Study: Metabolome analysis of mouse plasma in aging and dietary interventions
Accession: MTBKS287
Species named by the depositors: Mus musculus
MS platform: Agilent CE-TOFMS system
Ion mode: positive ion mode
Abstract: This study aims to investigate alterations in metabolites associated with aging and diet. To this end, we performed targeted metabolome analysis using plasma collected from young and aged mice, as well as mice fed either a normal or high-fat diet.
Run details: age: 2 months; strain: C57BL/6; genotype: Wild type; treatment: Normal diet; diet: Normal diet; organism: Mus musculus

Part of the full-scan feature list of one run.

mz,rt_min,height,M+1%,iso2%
297.239,2.99,2.9e3,-,-
122.058,3.00,7.9e3,-,-
83.149,3.00,2.7e3,-,-
182.033,3.02,3.1e3,-,-
165.002,3.02,2.7e3,-,-
66.978,3.07,3.3e3,-,-
64.975,3.07,2.6e3,-,-
66.785,3.08,3.7e3,-,-
66.926,3.08,3.4e3,-,-
297.245,3.08,2.6e3,-,-
107.069,3.09,3.9e3,-,-
66.549,3.10,4.7e3,-,-
68.018,3.10,4.1e3,-,-
67.313,3.12,2.7e3,-,-
164.984,3.13,2.5e3,-,-
66.024,3.14,8.7e3,-,-
107.072,3.16,3.5e3,-,-
65.822,3.17,1.2e4,-,-
425.213,3.17,6.4e3,-,-
67.214,3.18,3.0e3,-,-
117.010,3.19,2.6e3,-,-
162.990,3.20,3.0e3,-,-
67.271,3.20,2.7e3,-,-
64.980,3.21,2.7e3,-,-
297.245,3.28,2.8e3,-,-
66.277,3.31,7.0e3,-,-
68.018,3.31,4.1e3,-,-
267.228,3.31,2.6e3,-,-
134.997,3.33,4.6e3,-,-
67.389,3.34,2.5e3,-,-
66.728,3.36,3.9e3,-,-
162.995,3.36,3.2e3,-,-
87.080,3.36,2.7e3,-,-
162.991,3.37,3.4e3,-,-
66.973,3.38,3.2e3,-,-
67.304,3.38,2.6e3,-,-
67.171,3.40,3.3e3,-,-
297.239,3.42,2.8e3,25,-
125.043,3.42,2.5e3,-,-
487.366,3.45,2.8e3,-,-
